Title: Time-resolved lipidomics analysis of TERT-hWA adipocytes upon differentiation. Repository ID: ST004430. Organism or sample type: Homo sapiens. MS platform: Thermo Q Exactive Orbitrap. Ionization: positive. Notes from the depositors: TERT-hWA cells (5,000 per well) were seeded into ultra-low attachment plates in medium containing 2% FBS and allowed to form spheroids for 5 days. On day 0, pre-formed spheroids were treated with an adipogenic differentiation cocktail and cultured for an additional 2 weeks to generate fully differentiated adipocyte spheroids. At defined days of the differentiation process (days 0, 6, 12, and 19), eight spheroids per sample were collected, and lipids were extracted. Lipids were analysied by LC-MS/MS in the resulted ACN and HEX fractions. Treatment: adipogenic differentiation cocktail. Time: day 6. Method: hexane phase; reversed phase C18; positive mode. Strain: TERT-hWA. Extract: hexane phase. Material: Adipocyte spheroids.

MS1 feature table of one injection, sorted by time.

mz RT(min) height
401.3413 5.81 1.1e5
298.3107 5.81 5.6e4
362.3266 5.81 4.8e4
557.4456 5.81 3.1e4
257.0996 5.81 3.0e4
567.3217 5.86 1.3e5
427.2825 5.86 5.5e4
1131.6175 5.86 4.5e4
370.1290 5.86 2.9e4
484.3794 5.90 1.4e5
491.3489 5.90 5.2e4
419.2586 5.90 4.2e4
646.4596 5.90 3.2e4
367.2270 5.90 2.9e4
538.1454 5.95 1.6e5
288.2172 5.95 4.3e4
1103.6238 5.95 4.2e4
303.2318 5.95 2.5e4
478.1785 6.00 1.8e5
376.3786 6.00 4.0e4
528.7715 6.00 3.0e4
271.2270 6.00 2.9e4
490.3453 6.04 1.1e5
518.3765 6.04 8.8e4
955.5705 6.04 7.8e4
436.8710 6.04 7.5e4
934.6421 6.04 4.6e4
583.2956 6.04 4.3e4
376.3422 6.04 3.4e4
504.3916 6.04 2.5e4
574.3899 6.08 2.1e5
546.4078 6.08 1.4e5
532.3921 6.08 1.2e5
587.3720 6.08 5.9e4
340.7935 6.08 3.0e4
360.8506 6.08 3.0e4
519.3604 6.13 1.8e5
962.6349 6.13 1.5e5
730.2455 6.13 1.5e5
522.3116 6.13 1.0e5
354.3366 6.13 4.0e4
504.3218 6.13 3.9e4
492.8848 6.13 2.8e4
983.5656 6.17 2.5e5
967.5915 6.17 9.1e4
620.3714 6.17 3.5e4
990.6678 6.22 7.5e4
742.7621 6.22 2.3e4
521.2694 6.26 7.9e4
622.3900 6.26 6.0e4
831.5753 6.26 4.7e4
392.7958 6.26 3.5e4
335.2214 6.26 3.4e4
536.4526 6.26 2.7e4
432.3327 6.26 2.3e4
368.4254 6.31 2.0e5
687.4816 6.31 6.1e4
682.5258 6.31 5.1e4
579.4250 6.31 4.8e4
330.2639 6.31 2.5e4
661.4656 6.35 8.7e4
656.5102 6.35 6.9e4
684.5405 6.35 5.3e4
710.5566 6.35 3.7e4
468.8155 6.40 6.7e4
332.8402 6.40 5.1e4
280.1752 6.40 3.0e4
324.3264 6.44 1.6e5
324.2750 6.44 2.9e4
470.8124 6.48 6.3e4
399.3475 6.48 4.8e4
362.3630 6.48 4.5e4
345.3366 6.48 4.4e4
482.3245 6.48 4.4e4
740.7665 6.48 3.6e4
373.0697 6.48 3.1e4
406.7849 6.48 3.0e4
590.4337 6.53 2.2e5
369.2428 6.53 1.7e5
326.3420 6.53 1.6e5
300.8956 6.53 1.4e5
534.3717 6.53 1.3e5
308.2071 6.53 3.7e4
288.1807 6.53 3.1e4
361.8563 6.53 3.1e4
284.2069 6.53 2.4e4
381.2791 6.57 2.3e5
476.3733 6.57 5.2e4
431.3165 6.57 4.3e4
552.4837 6.57 4.1e4
530.4423 6.57 3.5e4
453.2996 6.57 3.4e4
316.2485 6.57 3.1e4
439.8721 6.57 2.5e4
390.3588 6.57 2.4e4
606.4164 6.62 1.8e5
589.3896 6.62 1.4e5
442.3897 6.62 1.1e5
611.3713 6.62 7.7e4
467.4001 6.62 6.2e4
284.1862 6.62 4.3e4
293.1737 6.62 3.6e4
630.8056 6.62 3.5e4
552.7893 6.62 2.7e4
404.3316 6.66 1.4e5
535.3991 6.66 4.1e4
441.7882 6.66 2.9e4
288.2536 6.66 2.3e4
400.8279 6.71 7.4e4
357.3841 6.71 5.6e4
258.1704 6.71 3.3e4
702.5369 6.71 2.5e4
508.4577 6.75 6.8e4
271.2270 6.75 2.6e4
436.8573 6.75 2.5e4
509.3253 6.79 5.0e4
269.0746 6.79 3.1e4
330.2639 6.79 2.9e4
615.4877 6.79 2.8e4
283.1756 6.79 2.8e4
596.7587 6.79 2.3e4
517.3320 6.84 1.4e5
334.2226 6.84 3.1e4
742.7627 6.84 2.9e4
458.4205 6.84 2.7e4
302.2328 6.84 2.6e4
377.3027 6.84 2.3e4
595.3767 6.88 6.6e4
352.2334 6.88 3.6e4
294.2279 6.88 2.6e4
488.3953 6.93 1.5e5
516.4267 6.93 1.5e5
493.3505 6.93 1.1e5
464.4313 6.93 9.8e4
620.3953 6.93 9.2e4
304.2122 6.93 2.8e4
320.2071 6.93 2.6e4
327.3454 6.97 3.6e4
356.3529 6.97 2.9e4
612.1641 7.02 2.1e5
479.3538 7.02 1.2e5
467.3137 7.02 9.4e4
580.2284 7.02 9.1e4
269.1364 7.02 2.9e4
689.4975 7.02 2.8e4
490.3894 7.07 1.4e5
368.8832 7.07 1.0e5
541.2961 7.07 8.2e4
1187.6812 7.07 6.2e4
266.1390 7.07 2.6e4
687.4155 7.11 1.6e5
445.3318 7.11 1.1e5
587.3741 7.11 6.9e4
429.2613 7.11 3.1e4
299.1468 7.11 2.8e4
367.2270 7.15 2.5e5
1159.6863 7.15 1.4e5
420.4054 7.15 1.2e5
1138.7563 7.15 1.0e5
448.4002 7.15 4.5e4
484.8015 7.15 3.7e4
316.2122 7.15 3.5e4
439.3577 7.15 3.4e4
294.2642 7.15 2.8e4
494.8305 7.20 5.9e4
562.8185 7.20 4.2e4
759.5028 7.20 3.7e4
536.4523 7.20 3.1e4
284.2221 7.20 2.9e4
497.8311 7.20 2.7e4
901.6521 7.24 6.3e4
594.3949 7.24 5.5e4
505.4010 7.24 3.6e4
392.7960 7.24 3.3e4
328.2483 7.24 2.5e4
492.3678 7.29 1.2e5
447.3734 7.29 9.7e4
447.3892 7.29 5.2e4
492.4634 7.29 4.7e4
608.4159 7.29 4.5e4
887.6376 7.29 4.1e4
492.4540 7.29 3.8e4
436.8577 7.29 3.8e4
529.3874 7.29 3.8e4
303.2897 7.29 3.1e4
859.6061 7.33 1.7e5
666.4288 7.33 1.5e5
447.3150 7.33 1.5e5
931.6433 7.33 1.4e5
469.2948 7.33 8.8e4
469.3019 7.33 7.7e4
549.3367 7.33 6.2e4
911.7169 7.33 5.1e4
603.4238 7.33 4.1e4
294.1918 7.33 3.6e4
499.9051 7.33 2.6e4
366.3732 7.38 2.3e5
694.4600 7.38 1.7e5
492.4427 7.38 1.2e5
358.8542 7.38 9.4e4
492.3759 7.38 9.2e4
376.3788 7.38 8.3e4
538.8002 7.38 5.6e4
492.3569 7.38 4.8e4
260.1939 7.38 3.0e4
278.2692 7.38 2.5e4
420.2900 7.42 1.9e5
459.2537 7.42 1.8e5
289.1799 7.42 8.4e4
534.4163 7.42 7.1e4
349.2375 7.42 5.0e4
747.4809 7.42 4.0e4
288.1808 7.42 3.9e4
299.2584 7.42 3.9e4
740.7658 7.42 3.7e4
276.2173 7.42 3.2e4
280.1756 7.42 3.1e4
460.7833 7.42 2.8e4
552.7888 7.42 2.5e4
609.3349 7.47 9.6e4
287.1546 7.47 3.4e4
256.1546 7.47 3.1e4
302.2329 7.47 2.8e4
346.8807 7.47 2.7e4
421.3103 7.51 2.3e5
444.4054 7.56 2.5e5
427.3794 7.56 1.5e5
778.5406 7.56 9.2e4
436.4001 7.56 3.1e4
271.2269 7.56 3.0e4
724.5070 7.60 9.4e4
696.4756 7.60 7.9e4
536.8033 7.60 6.0e4
563.8221 7.60 4.7e4
294.2643 7.60 3.5e4
316.2486 7.60 3.5e4
563.4868 7.60 2.7e4
307.1905 7.65 2.0e5
340.3576 7.65 1.6e5
492.4352 7.65 8.3e4
493.3703 7.65 8.3e4
910.7136 7.65 7.5e4
537.3175 7.65 6.0e4
276.8787 7.65 5.6e4
393.2876 7.65 4.3e4
305.2525 7.65 3.8e4
377.3267 7.65 3.5e4
274.1648 7.65 3.4e4
315.1781 7.65 3.4e4
252.9974 7.65 3.1e4
284.2224 7.65 3.1e4
362.2170 7.65 2.7e4
929.6850 7.69 2.3e5
893.6856 7.69 6.8e4
427.8471 7.69 5.8e4
524.3721 7.69 3.8e4
702.5374 7.69 2.7e4
460.7838 7.69 2.7e4
698.7918 7.69 2.6e4
426.3135 7.74 1.9e5
544.4371 7.74 1.1e5
386.1519 7.74 6.8e4
334.2228 7.74 3.7e4
442.3900 7.74 3.5e4
471.4245 7.78 1.9e5
562.4840 7.78 7.3e4
426.8421 7.78 7.2e4
360.8507 7.78 3.2e4
873.6226 7.78 3.2e4
409.2338 7.78 3.0e4
463.3194 7.83 1.1e5
281.1653 7.83 2.9e4
496.3798 7.87 1.0e5
352.3578 7.87 7.7e4
448.4366 7.87 5.5e4
558.3589 7.92 1.5e5
448.2745 7.92 1.2e5
410.3188 7.92 8.4e4
506.3679 7.92 5.6e4
281.2111 7.92 3.0e4
508.8575 7.92 2.7e4
492.8848 7.92 2.7e4
362.8536 7.92 2.6e4
513.3010 7.96 2.3e5
461.3065 7.96 1.6e5
535.2828 7.96 9.1e4
375.0670 7.96 3.0e4
352.2484 7.96 2.9e4
348.9905 7.96 2.5e4
350.2179 7.96 2.3e4
604.4370 8.00 8.3e4
576.4057 8.00 7.0e4
285.2426 8.00 2.7e4
256.8508 8.00 2.6e4
364.3065 8.00 2.4e4
563.3707 8.00 2.1e4
648.1946 8.05 6.1e4
592.5521 8.05 4.4e4
722.4918 8.09 2.2e5
521.3823 8.09 2.0e5
544.4581 8.09 1.7e5
571.3791 8.09 1.2e5
537.3565 8.09 7.9e4
400.2336 8.09 2.2e4
686.1831 8.14 1.5e5
393.3395 8.14 1.1e5
285.1314 8.14 2.4e4
490.3933 8.18 2.4e5
467.3174 8.18 2.2e5
754.5054 8.18 8.8e4
782.5371 8.18 8.2e4
483.2915 8.18 5.0e4
409.2722 8.18 3.7e4
368.2649 8.18 2.6e4
654.2478 8.23 8.4e4
445.3353 8.23 5.4e4
504.8604 8.23 4.8e4
513.3367 8.23 4.7e4
405.3345 8.23 4.6e4
497.3612 8.27 1.8e5
475.3791 8.27 1.8e5
368.8718 8.27 3.7e4
585.3579 8.32 9.4e4
578.3739 8.32 5.2e4
482.2884 8.32 3.4e4
266.1392 8.32 2.5e4
265.1804 8.32 2.4e4
513.3012 8.37 1.7e5
558.3590 8.37 1.3e5
535.2829 8.37 9.3e4
358.3319 8.37 2.8e4
569.3633 8.41 1.8e5
724.5078 8.41 1.1e5
332.3315 8.41 8.6e4
348.3476 8.41 3.1e4
285.2428 8.41 2.7e4
328.2485 8.41 2.6e4
699.7973 8.41 2.4e4
569.3857 8.45 1.5e5
564.4302 8.45 1.1e5
592.4616 8.45 6.9e4
679.4498 8.45 5.4e4
696.4761 8.45 4.3e4
548.5259 8.50 6.0e4
615.4879 8.50 3.2e4
563.3712 8.50 2.7e4
461.3062 8.55 1.1e5
277.2165 8.55 6.2e4
278.2694 8.55 3.0e4
492.8855 8.55 2.6e4
722.5287 8.59 1.7e5
677.4704 8.59 1.5e5
394.4049 8.59 8.6e4
630.4535 8.59 5.4e4
322.2956 8.59 2.4e4
964.7871 8.59 2.2e4
608.4686 8.64 2.3e5
506.4006 8.64 1.7e5
404.4105 8.64 4.9e4
368.3895 8.64 4.2e4
538.1459 8.64 2.6e4
406.7853 8.64 2.4e4
507.8600 8.64 2.3e4
253.2162 8.68 3.4e4
319.2246 8.68 2.5e4
313.2361 8.68 2.3e4
519.3845 8.73 6.6e4
468.8909 8.73 2.7e4
762.8214 8.73 2.6e4
609.3958 8.77 1.3e5
493.3324 8.77 6.6e4
654.4542 8.77 5.3e4
481.4738 8.77 5.0e4
489.3951 8.77 4.0e4
526.5323 8.77 4.0e4
260.1942 8.77 2.9e4
640.8354 8.77 2.5e4
698.7921 8.77 2.4e4
422.3425 8.82 2.1e5
383.3315 8.82 7.8e4
511.3773 8.82 4.6e4
283.9733 8.82 2.7e4
430.3901 8.82 2.6e4
662.4792 8.86 1.2e5
690.5105 8.86 7.9e4
631.4740 8.86 7.5e4
253.1425 8.86 2.5e4
262.2533 8.86 2.3e4
499.2901 8.91 5.0e4
283.1757 8.91 2.7e4
754.5054 8.95 2.1e5
782.5368 8.95 1.6e5
733.4476 8.95 9.9e4
494.3350 8.95 3.2e4
708.8191 8.95 2.3e4
337.2350 9.00 2.5e4
284.9937 9.00 2.3e4
356.3528 9.00 2.3e4
700.4946 9.05 9.3e4
259.1234 9.05 3.0e4
